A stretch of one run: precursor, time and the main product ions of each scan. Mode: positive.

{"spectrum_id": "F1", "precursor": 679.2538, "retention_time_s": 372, "data": [[125.091,1],[144.079,1],[155.142,1],[163.981,1],[205.136,1],[219.081,1],[227.158,1],[232.769,1],[243.100,2],[309.277,2],[319.189,3],[320.200,2],[335.122,2],[337.103,35],[337.205,2],[338.107,8],[339.114,2],[340.260,1],[363.248,1],[365.134,100],[366.137,27],[367.142,9],[387.708,2],[414.283,2],[494.219,1],[501.365,2],[504.263,2],[506.838,2],[624.390,2],[645.419,1],[660.773,2],[663.375,2],[669.454,2],[676.330,3],[677.347,2],[677.430,2]]}

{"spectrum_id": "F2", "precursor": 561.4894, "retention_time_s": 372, "data": [[95.085,9],[109.091,5],[114.096,5],[139.110,5],[145.016,5],[149.132,5],[159.119,5],[166.978,5],[189.012,5],[191.192,6],[196.141,6],[207.056,5],[241.207,5],[247.084,5],[249.186,5],[287.200,5],[289.165,5],[321.218,5],[323.145,5],[333.250,5],[335.126,7],[403.250,5],[404.728,6],[433.380,5],[446.247,5],[449.357,8],[498.582,5],[499.351,5],[500.974,5],[507.335,5],[507.480,8],[507.998,6],[523.345,5],[543.477,9],[559.331,9],[561.487,100]]}

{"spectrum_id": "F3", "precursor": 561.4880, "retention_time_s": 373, "data": [[91.051,13],[95.083,7],[101.062,6],[107.086,10],[117.072,7],[121.102,6],[125.095,6],[133.087,13],[145.099,9],[147.075,7],[155.097,7],[163.072,7],[165.162,7],[195.137,9],[199.124,7],[216.122,6],[228.130,11],[239.093,6],[263.147,7],[264.083,7],[283.188,7],[291.234,7],[300.181,8],[304.117,8],[305.321,7],[334.719,6],[335.127,10],[337.201,17],[371.299,8],[383.235,12],[480.473,9],[508.323,7],[543.476,14],[546.331,8],[559.327,7],[561.484,100]]}

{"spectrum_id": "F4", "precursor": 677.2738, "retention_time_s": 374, "data": [[91.053,1],[103.056,1],[105.035,3],[133.081,2],[149.056,1],[163.075,2],[164.079,1],[165.129,1],[205.124,2],[221.134,1],[335.125,2],[337.103,13],[337.209,1],[338.104,2],[365.135,100],[366.138,25],[367.141,3],[485.253,1],[630.415,1],[641.385,1],[657.474,3],[658.484,1],[674.505,8],[675.504,8]]}

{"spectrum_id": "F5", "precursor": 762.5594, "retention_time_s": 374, "data": [[133.084,8],[139.067,2],[146.988,3],[147.080,3],[153.069,3],[163.073,3],[177.111,4],[183.103,3],[217.073,3],[217.111,3],[243.222,3],[265.166,3],[267.136,3],[271.999,2],[283.175,4],[327.205,3],[334.218,3],[365.139,4],[387.055,2],[397.222,3],[399.235,3],[417.210,2],[419.239,3],[421.233,12],[421.320,2],[422.228,3],[500.391,3],[518.682,3],[594.269,3],[716.700,3],[737.316,3],[745.526,11],[746.538,5],[747.555,5],[760.540,3],[762.557,100]]}

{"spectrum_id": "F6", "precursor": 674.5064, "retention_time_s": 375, "data": [[130.078,2],[133.085,3],[137.134,2],[163.076,3],[175.089,2],[175.113,2],[177.111,3],[195.127,2],[199.112,2],[221.135,5],[243.232,4],[265.161,3],[267.181,3],[287.261,6],[309.188,3],[333.186,3],[337.102,4],[343.150,3],[353.209,3],[355.211,3],[359.220,3],[365.136,28],[366.135,5],[397.237,3],[485.285,4],[493.219,2],[503.305,5],[506.301,2],[525.391,3],[619.422,3],[639.392,3],[655.445,3],[657.476,23],[658.477,10],[659.482,5],[674.503,100]]}

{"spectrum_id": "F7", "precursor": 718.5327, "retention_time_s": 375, "data": [[133.083,11],[161.119,2],[177.112,4],[211.115,3],[217.258,3],[221.141,4],[239.156,3],[243.231,6],[254.109,2],[254.140,3],[267.195,3],[277.135,2],[287.259,4],[309.185,2],[331.275,3],[337.101,2],[346.020,3],[365.134,17],[379.150,4],[379.244,2],[380.237,3],[381.106,3],[383.212,3],[442.266,2],[517.281,4],[603.347,3],[635.417,4],[681.441,3],[701.502,17],[702.510,6],[703.513,3],[704.510,2],[712.403,3],[714.296,2],[715.426,4],[718.530,100]]}

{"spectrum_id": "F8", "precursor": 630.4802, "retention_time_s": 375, "data": [[97.100,2],[123.119,2],[124.081,2],[133.085,4],[137.132,2],[146.103,1],[155.181,2],[175.092,2],[177.112,3],[214.127,2],[221.137,6],[239.142,2],[243.233,3],[265.163,2],[267.217,2],[287.257,6],[288.266,4],[310.200,3],[334.156,1],[337.100,3],[337.202,3],[341.681,2],[353.214,3],[365.133,2],[383.690,1],[393.313,2],[451.288,2],[459.275,5],[525.392,2],[597.385,1],[605.835,1],[613.352,2],[613.451,21],[614.459,11],[615.459,4],[630.477,100]]}

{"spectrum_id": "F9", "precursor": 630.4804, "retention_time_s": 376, "data": [[91.049,3],[107.085,3],[131.071,3],[133.084,5],[134.095,3],[137.132,4],[155.013,4],[155.035,4],[155.176,3],[161.117,6],[171.096,3],[177.112,5],[178.110,3],[193.123,3],[235.129,3],[239.087,3],[243.236,3],[265.161,3],[303.223,3],[329.202,3],[331.287,3],[337.103,9],[365.132,8],[419.662,3],[439.309,3],[441.253,3],[459.277,4],[492.228,3],[548.415,3],[569.413,4],[609.356,3],[611.393,4],[613.452,30],[614.453,17],[615.448,6],[630.478,100]]}

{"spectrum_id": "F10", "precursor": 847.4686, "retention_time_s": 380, "data": [[227.124,19],[241.068,10],[245.136,23],[279.164,10],[314.272,10],[315.193,9],[319.215,12],[327.124,11],[341.265,13],[347.087,32],[365.135,12],[365.234,11],[371.157,9],[375.213,9],[405.134,9],[423.323,9],[483.360,12],[484.378,14],[497.065,10],[504.294,9],[510.223,12],[524.367,11],[591.223,33],[592.228,14],[659.354,14],[660.366,17],[661.361,10],[679.320,9],[685.413,15],[686.406,17],[705.444,10],[707.336,10],[808.000,12],[844.524,16],[844.645,10],[847.463,100]]}

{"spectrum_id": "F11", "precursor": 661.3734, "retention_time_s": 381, "data": [[76.875,7],[121.096,7],[123.086,8],[133.090,6],[135.084,6],[154.076,6],[163.073,6],[184.071,10],[194.111,6],[196.083,7],[209.115,6],[227.078,7],[227.130,9],[259.253,6],[291.228,9],[304.200,6],[312.238,6],[313.271,8],[346.253,6],[349.186,12],[361.243,6],[365.134,100],[366.138,34],[367.138,11],[386.957,6],[411.056,6],[422.077,6],[433.235,6],[441.129,6],[483.371,9],[483.725,6],[487.305,7],[515.581,8],[588.352,8],[642.392,8],[658.432,8]]}

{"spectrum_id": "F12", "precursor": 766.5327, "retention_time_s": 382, "data": [[91.057,7],[95.087,7],[105.029,6],[105.070,8],[109.061,6],[122.063,7],[141.071,7],[147.080,14],[149.090,7],[160.091,7],[176.114,7],[181.102,7],[195.112,7],[205.118,6],[222.137,7],[247.140,6],[299.158,7],[318.168,7],[365.135,12],[367.159,6],[375.198,6],[376.254,6],[417.226,6],[424.281,6],[454.325,7],[487.230,7],[512.903,7],[571.295,7],[595.850,6],[618.749,6],[685.376,9],[749.505,15],[750.502,16],[763.419,7],[764.445,7],[766.530,100]]}

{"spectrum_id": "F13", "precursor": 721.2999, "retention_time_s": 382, "data": [[107.085,8],[111.078,9],[125.097,8],[149.025,8],[176.033,7],[185.097,7],[195.137,7],[208.122,9],[245.147,9],[272.134,8],[275.176,7],[327.211,7],[341.699,9],[365.135,84],[366.137,18],[367.138,8],[370.296,8],[379.149,100],[380.151,34],[381.105,7],[407.184,8],[415.228,10],[420.241,7],[433.243,7],[441.150,8],[452.898,7],[477.215,7],[542.152,7],[558.428,7],[689.441,8],[705.476,20],[705.909,7],[706.490,18],[717.429,8],[717.599,7],[719.401,8]]}

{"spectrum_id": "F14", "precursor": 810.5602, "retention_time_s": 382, "data": [[121.100,6],[126.044,6],[139.076,6],[141.109,6],[177.042,6],[178.097,6],[182.112,5],[184.069,5],[192.092,5],[227.128,7],[231.137,5],[241.056,7],[247.204,20],[258.124,6],[279.118,6],[279.154,6],[281.217,6],[282.165,8],[292.235,6],[298.093,7],[309.151,6],[313.159,6],[339.157,5],[379.293,6],[515.391,6],[540.182,7],[551.291,6],[638.448,6],[718.441,6],[729.397,11],[790.097,7],[791.814,6],[793.524,25],[794.523,11],[799.952,6],[810.557,100]]}

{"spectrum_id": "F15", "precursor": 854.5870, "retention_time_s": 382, "data": [[91.053,4],[117.069,4],[121.064,7],[127.035,4],[137.098,5],[147.078,4],[147.118,4],[149.095,4],[151.071,4],[151.151,4],[156.868,4],[165.088,4],[175.111,4],[185.127,4],[197.095,5],[224.112,4],[225.137,5],[245.197,4],[247.134,4],[247.199,8],[248.201,4],[249.126,4],[257.141,4],[262.280,5],[263.160,5],[272.019,6],[438.228,4],[509.383,4],[613.326,4],[687.673,4],[706.913,4],[740.002,4],[773.422,4],[834.845,4],[837.563,12],[854.583,100]]}

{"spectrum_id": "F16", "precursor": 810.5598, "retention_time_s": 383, "data": [[105.070,4],[107.087,4],[119.088,3],[121.063,8],[122.107,4],[132.097,4],[135.078,3],[141.090,3],[147.079,4],[149.095,3],[177.121,4],[183.110,3],[227.125,3],[240.152,3],[247.204,14],[282.035,3],[285.175,3],[287.183,4],[291.225,3],[335.152,3],[361.175,4],[483.196,3],[516.294,6],[574.330,5],[587.301,4],[617.795,4],[627.817,4],[657.318,4],[729.403,4],[729.488,4],[777.476,4],[793.532,14],[794.532,9],[807.540,5],[808.538,5],[810.556,100]]}

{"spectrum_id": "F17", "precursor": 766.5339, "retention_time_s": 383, "data": [[120.065,3],[121.067,3],[128.149,3],[130.069,4],[133.064,3],[143.081,3],[149.091,3],[215.089,3],[225.081,3],[227.122,3],[228.130,4],[235.137,4],[248.211,3],[287.143,3],[291.230,8],[335.138,3],[365.134,4],[375.244,3],[385.287,4],[409.248,3],[424.224,3],[474.253,3],[483.380,3],[533.337,3],[611.383,3],[685.371,6],[731.470,5],[749.409,4],[749.504,20],[750.515,3],[751.502,4],[763.416,5],[763.514,3],[763.808,3],[764.531,4],[766.529,100]]}

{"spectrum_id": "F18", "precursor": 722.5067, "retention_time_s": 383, "data": [[105.069,6],[119.046,5],[119.085,3],[121.062,5],[125.062,3],[133.082,8],[147.080,4],[184.073,3],[189.004,4],[195.782,3],[209.095,4],[227.131,3],[243.125,4],[247.203,6],[265.162,5],[266.181,3],[297.236,3],[303.237,3],[338.235,3],[365.135,50],[366.135,13],[378.103,4],[379.150,53],[380.151,11],[397.251,3],[493.344,3],[500.600,3],[573.416,3],[605.928,3],[655.372,3],[676.545,3],[705.478,10],[706.476,9],[707.494,4],[719.455,4],[722.503,100]]}

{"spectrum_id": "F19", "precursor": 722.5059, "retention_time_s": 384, "data": [[105.037,3],[121.059,2],[121.098,4],[133.086,4],[140.984,2],[148.087,2],[178.113,2],[184.075,4],[185.064,2],[211.133,2],[217.152,2],[222.135,2],[227.179,2],[247.204,6],[291.229,8],[331.171,2],[365.134,31],[366.138,6],[379.148,41],[380.154,7],[381.099,2],[381.155,3],[455.220,2],[507.277,3],[529.263,2],[579.338,3],[580.333,2],[641.348,2],[705.479,13],[706.479,8],[707.473,2],[719.408,4],[719.490,2],[720.421,3],[720.484,2],[722.503,100]]}

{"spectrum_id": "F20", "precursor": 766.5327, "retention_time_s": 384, "data": [[107.049,3],[115.054,3],[119.051,4],[126.006,3],[133.085,4],[146.984,3],[147.075,5],[151.112,3],[155.070,3],[177.111,3],[209.133,3],[219.122,4],[240.134,4],[245.141,3],[247.201,4],[248.207,5],[291.226,3],[295.689,3],[317.238,5],[375.256,3],[379.145,6],[381.245,5],[397.233,4],[411.205,3],[469.244,3],[474.374,4],[485.349,4],[587.736,3],[635.147,3],[747.437,4],[747.549,4],[749.500,12],[750.505,5],[763.510,5],[764.511,7],[766.529,100]]}

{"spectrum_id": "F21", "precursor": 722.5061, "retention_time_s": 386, "data": [[121.064,6],[124.997,10],[133.083,4],[135.079,5],[144.077,4],[175.099,4],[177.111,6],[178.097,4],[184.073,31],[188.993,4],[247.203,4],[302.676,4],[335.262,5],[349.197,4],[365.135,47],[366.138,10],[367.134,4],[367.295,5],[367.352,5],[379.097,4],[379.148,100],[380.154,20],[381.112,6],[405.252,4],[519.892,5],[552.819,4],[572.236,4],[641.330,5],[647.439,6],[690.340,4],[696.901,4],[705.480,10],[706.474,7],[719.490,5],[720.439,9],[722.500,63]]}

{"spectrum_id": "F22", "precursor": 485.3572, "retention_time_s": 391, "data": [[125.093,9],[133.084,13],[141.111,7],[166.088,9],[177.111,11],[221.135,8],[252.168,6],[257.247,7],[265.161,8],[277.152,7],[284.176,7],[305.172,6],[317.695,6],[353.254,6],[370.740,6],[384.232,10],[392.744,10],[395.220,8],[423.322,8],[442.192,8],[465.376,11],[466.380,10],[468.332,7],[476.841,100],[477.340,28],[477.840,13],[478.348,13],[479.317,33],[479.819,16],[480.299,9],[482.405,57],[483.344,7],[483.408,27],[483.844,21],[485.351,85]]}

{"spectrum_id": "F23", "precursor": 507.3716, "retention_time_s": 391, "data": [[102.065,13],[119.083,25],[127.147,14],[133.083,18],[133.102,24],[142.079,15],[144.077,14],[165.078,14],[171.099,19],[177.111,29],[203.175,14],[207.136,17],[217.134,15],[222.019,14],[271.267,14],[295.231,14],[320.673,14],[335.214,16],[339.717,17],[417.224,14],[449.803,15],[456.812,15],[464.780,18],[483.288,15],[485.154,19],[497.345,21],[498.852,39],[499.359,38],[500.865,16],[501.334,46],[504.309,16],[504.777,14],[505.305,42],[505.348,14],[505.858,82],[507.367,100]]}

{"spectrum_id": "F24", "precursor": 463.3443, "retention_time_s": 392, "data": [[111.117,7],[121.102,7],[133.085,30],[177.112,14],[188.104,7],[199.124,7],[221.134,10],[250.219,7],[257.246,8],[271.264,8],[276.156,7],[289.162,17],[301.211,8],[309.084,9],[329.668,7],[362.223,20],[370.741,11],[371.234,15],[373.207,11],[419.748,7],[426.334,9],[433.314,7],[454.827,100],[454.942,7],[455.325,29],[455.829,13],[456.812,7],[457.306,38],[457.808,28],[460.281,11],[461.287,7],[461.831,24],[463.337,57]]}

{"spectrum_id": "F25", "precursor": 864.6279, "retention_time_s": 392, "data": [[107.085,4],[111.075,3],[113.060,2],[119.089,2],[125.099,2],[161.099,2],[181.097,3],[184.079,3],[191.054,3],[191.139,2],[193.115,2],[206.113,2],[217.126,3],[253.143,4],[278.222,3],[324.107,3],[371.176,3],[387.004,3],[398.263,2],[467.342,3],[471.564,3],[478.893,2],[524.258,2],[567.750,2],[627.289,2],[687.339,3],[695.935,2],[723.331,2],[749.339,3],[831.998,3],[847.594,13],[847.745,3],[848.589,4],[861.599,3],[862.598,4],[864.624,100]]}

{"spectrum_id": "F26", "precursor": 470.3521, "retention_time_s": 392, "data": [[109.102,9],[130.073,9],[133.085,13],[161.094,12],[195.029,8],[254.137,9],[257.250,9],[261.113,9],[295.220,9],[298.176,10],[309.098,10],[309.210,8],[367.763,11],[370.737,28],[373.209,20],[373.711,10],[409.144,8],[434.332,11],[451.363,14],[452.363,16],[453.284,9],[453.333,19],[453.378,8],[454.336,9],[461.836,100],[462.338,53],[462.840,12],[463.342,13],[464.315,49],[464.817,26],[468.292,25],[468.387,54],[468.796,12],[470.350,74]]}

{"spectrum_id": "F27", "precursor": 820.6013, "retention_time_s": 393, "data": [[105.035,1],[111.078,1],[115.075,1],[128.149,1],[129.068,1],[133.086,3],[141.114,1],[143.069,1],[143.109,1],[161.117,1],[163.073,1],[175.096,1],[177.111,3],[193.088,1],[213.221,2],[222.143,1],[227.072,1],[271.257,1],[309.191,2],[321.111,2],[397.235,2],[415.920,1],[441.290,1],[580.316,1],[586.959,1],[598.756,1],[612.293,1],[623.342,1],[678.818,1],[752.525,1],[803.575,6],[804.574,4],[805.586,2],[817.587,3],[818.595,2],[820.598,100]]}

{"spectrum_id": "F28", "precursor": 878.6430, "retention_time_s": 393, "data": [[113.056,4],[133.087,7],[134.962,3],[205.121,7],[227.123,4],[262.049,4],[265.167,4],[269.099,4],[312.221,4],[335.181,5],[338.111,7],[357.155,4],[385.225,4],[428.168,4],[448.176,5],[464.257,4],[489.721,4],[497.327,4],[518.823,4],[521.235,4],[623.491,4],[668.321,4],[679.408,4],[690.387,4],[716.429,4],[742.801,4],[793.824,5],[795.533,4],[861.615,8],[862.232,4],[862.603,4],[863.628,5],[874.470,5],[874.861,4],[875.519,4],[878.641,100]]}

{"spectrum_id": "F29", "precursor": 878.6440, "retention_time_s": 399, "data": [[97.099,1],[117.089,1],[151.107,1],[163.002,1],[172.047,1],[177.111,2],[183.202,1],[221.139,1],[233.064,1],[236.118,1],[271.258,1],[302.172,1],[321.250,1],[327.236,1],[347.186,1],[350.193,1],[447.234,1],[463.345,1],[505.331,1],[511.265,1],[573.343,1],[581.345,1],[582.358,1],[616.274,1],[618.393,1],[706.243,1],[781.536,5],[782.546,2],[783.514,1],[795.536,1],[821.024,1],[861.609,5],[862.619,1],[863.639,1],[875.600,1],[878.640,100]]}

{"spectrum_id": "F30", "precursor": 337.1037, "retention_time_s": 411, "data": [[151.094,6],[163.147,7],[215.177,5],[239.176,6],[256.160,8],[264.119,6],[289.202,6],[334.705,6],[335.258,6],[337.102,100]]}

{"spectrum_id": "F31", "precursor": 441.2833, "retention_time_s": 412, "data": [[109.098,7],[123.115,3],[133.085,29],[135.095,3],[151.096,7],[155.098,4],[177.110,13],[183.208,4],[185.146,3],[188.103,3],[199.126,3],[221.137,7],[239.147,83],[240.152,19],[241.153,4],[242.165,5],[271.264,3],[281.251,5],[298.165,3],[301.291,3],[312.182,3],[317.201,4],[348.305,3],[362.266,4],[365.164,3],[398.064,3],[405.300,4],[421.351,40],[422.354,22],[423.355,8],[424.352,4],[425.354,4],[438.378,6],[439.347,6],[439.376,3],[441.281,100]]}

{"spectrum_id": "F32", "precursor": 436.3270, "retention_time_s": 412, "data": [[105.066,2],[107.050,2],[113.092,2],[113.131,2],[126.086,2],[127.150,2],[133.084,20],[134.088,4],[135.103,2],[138.086,2],[142.074,2],[151.094,4],[152.101,2],[156.087,2],[157.120,36],[158.124,3],[177.110,7],[182.974,2],[183.206,2],[195.121,8],[207.131,2],[221.140,3],[239.147,100],[240.150,12],[241.153,2],[241.219,2],[253.181,2],[272.271,2],[295.282,2],[315.286,3],[393.320,2],[395.180,2],[415.393,2],[419.369,2],[421.349,55],[422.353,8]]}

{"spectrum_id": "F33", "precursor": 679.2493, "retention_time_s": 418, "data": [[102.061,4],[114.101,4],[119.092,4],[136.124,5],[151.146,5],[159.124,6],[176.107,4],[177.108,4],[207.045,4],[214.106,5],[218.094,4],[235.172,4],[258.134,4],[303.215,4],[319.219,4],[337.104,53],[338.105,10],[339.036,4],[364.428,4],[365.134,100],[366.140,35],[367.142,5],[397.228,4],[401.215,4],[411.234,4],[481.350,4],[487.358,4],[499.296,4],[569.870,5],[637.341,5],[643.411,4],[663.472,5],[675.445,4],[676.431,7],[677.416,12],[677.473,11]]}

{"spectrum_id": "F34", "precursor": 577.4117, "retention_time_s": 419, "data": [[99.041,3],[105.072,6],[107.049,3],[121.107,3],[122.100,4],[147.121,4],[157.099,5],[171.113,7],[197.145,4],[201.121,3],[229.195,3],[261.108,4],[265.135,5],[271.239,3],[281.244,4],[285.173,5],[303.185,8],[308.194,4],[329.267,3],[337.102,6],[385.216,5],[389.810,5],[397.344,58],[398.347,14],[415.360,7],[418.307,3],[456.307,4],[481.415,4],[495.369,5],[501.306,5],[501.357,4],[514.374,3],[556.349,4],[575.348,6],[575.412,100],[577.409,8]]}

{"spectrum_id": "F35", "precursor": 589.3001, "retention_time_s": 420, "data": [[142.935,4],[149.015,3],[177.112,4],[184.133,3],[189.116,3],[200.140,3],[227.030,4],[227.124,5],[237.071,3],[239.081,4],[245.129,3],[251.076,5],[259.135,4],[282.139,3],[283.113,3],[287.146,5],[289.215,3],[337.216,3],[359.239,5],[409.345,4],[421.304,4],[430.207,3],[441.313,6],[469.350,11],[477.797,3],[480.787,4],[485.347,9],[486.347,6],[529.154,3],[537.399,4],[551.357,3],[569.458,3],[587.198,3],[587.306,4],[587.388,3],[589.297,100]]}

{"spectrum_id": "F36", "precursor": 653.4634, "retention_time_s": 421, "data": [[102.068,5],[117.090,5],[133.085,18],[161.122,5],[163.155,6],[167.068,5],[177.111,7],[188.098,6],[210.065,5],[227.132,5],[227.181,5],[311.253,15],[313.160,6],[321.176,5],[336.038,5],[337.103,79],[338.107,27],[339.109,7],[350.234,5],[365.135,33],[419.226,5],[465.346,5],[469.352,5],[483.362,9],[507.277,5],[575.411,8],[619.456,6],[621.472,6],[639.436,5],[644.924,5],[644.958,7],[649.457,5],[651.388,6],[653.462,100]]}

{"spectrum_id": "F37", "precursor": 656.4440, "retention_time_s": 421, "data": [[102.067,9],[133.084,11],[143.079,8],[177.113,13],[189.108,9],[206.088,9],[215.089,9],[221.137,8],[223.131,14],[229.177,9],[239.143,10],[241.164,8],[245.138,14],[279.163,8],[337.107,8],[339.114,10],[341.166,8],[341.228,8],[349.765,11],[355.294,10],[365.133,42],[366.137,24],[370.239,9],[373.306,8],[385.158,8],[448.278,8],[483.363,34],[497.341,10],[575.410,32],[578.426,9],[623.428,9],[652.988,10],[653.460,100],[653.961,33],[654.466,25],[656.436,73]]}

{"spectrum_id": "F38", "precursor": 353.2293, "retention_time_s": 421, "data": [[99.061,21],[113.047,22],[113.075,28],[114.139,22],[133.087,31],[149.127,27],[151.096,100],[152.100,38],[166.096,14],[199.166,22],[237.216,39],[241.121,19],[263.089,27],[270.160,19],[291.047,19],[296.941,26],[301.150,23],[313.283,22],[319.191,20],[319.262,24],[323.882,20],[329.210,26],[329.690,19],[330.195,26],[331.302,32],[332.318,16],[333.298,59],[334.302,39],[349.309,18],[351.190,15],[351.214,16],[351.260,14]]}

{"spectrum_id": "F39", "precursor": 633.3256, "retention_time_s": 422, "data": [[117.089,4],[133.085,6],[142.940,4],[166.093,7],[177.109,6],[195.060,4],[221.138,5],[239.083,4],[243.154,4],[285.132,4],[309.127,4],[311.200,4],[327.758,6],[329.309,6],[337.103,20],[409.121,4],[443.352,5],[509.342,5],[513.377,20],[514.381,10],[524.823,4],[527.305,4],[529.365,6],[553.425,7],[554.445,5],[571.319,4],[622.932,8],[623.440,15],[625.418,11],[625.907,6],[629.236,5],[630.239,25],[630.404,4],[631.239,20],[631.444,18],[633.325,100]]}

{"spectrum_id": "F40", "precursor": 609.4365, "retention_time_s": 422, "data": [[105.034,16],[124.079,4],[133.085,17],[146.093,4],[163.073,40],[164.076,13],[177.111,7],[216.184,4],[221.117,10],[295.128,3],[309.197,4],[311.247,6],[312.253,4],[325.200,6],[365.135,4],[369.135,8],[370.140,3],[395.365,24],[396.369,10],[419.231,3],[425.355,3],[427.174,6],[494.304,3],[509.407,4],[510.420,5],[526.429,24],[527.437,16],[531.386,68],[532.391,22],[533.396,5],[595.360,3],[600.917,9],[601.425,5],[603.400,5],[607.425,5],[609.437,100]]}

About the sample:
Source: Homo sapiens
Mass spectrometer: maXis
Material: skin swab
Project: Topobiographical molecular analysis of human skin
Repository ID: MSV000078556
